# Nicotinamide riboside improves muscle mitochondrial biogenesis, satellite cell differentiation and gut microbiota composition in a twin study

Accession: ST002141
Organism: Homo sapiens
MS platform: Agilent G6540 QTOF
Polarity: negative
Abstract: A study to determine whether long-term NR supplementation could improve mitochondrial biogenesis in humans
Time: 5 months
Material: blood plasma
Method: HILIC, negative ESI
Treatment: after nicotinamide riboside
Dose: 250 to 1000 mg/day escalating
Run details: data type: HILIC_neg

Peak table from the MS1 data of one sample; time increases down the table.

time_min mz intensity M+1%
12.06 1097.007 1.3e3 -
12.07 1053.004 1.3e3 -
12.08 212.980 1.1e3 -
12.09 969.004 1.4e3 -
12.09 1233.012 1.1e3 -
12.13 1165.006 1.1e3 -
12.13 271.001 1.1e3 -
12.14 1091.007 1.3e3 -
12.14 232.986 1.1e3 -
12.15 254.988 1.4e3 -
12.15 1151.011 1.3e3 -
12.17 1037.004 1.2e3 -
12.18 1031.004 1.3e3 -
12.19 234.985 1.4e3 -
12.22 220.986 1.2e3 -
12.22 1063.006 1.2e3 -
12.28 1149.008 1.2e3 -
12.29 978.999 1.2e3 -
12.31 940.999 1.5e3 -
12.31 1047.005 1.4e3 -
12.31 1141.005 1.1e3 -
12.33 270.984 1.2e3 -
12.34 1179.018 1.2e3 -
12.38 923.004 1.5e3 -
12.38 965.003 1.3e3 -
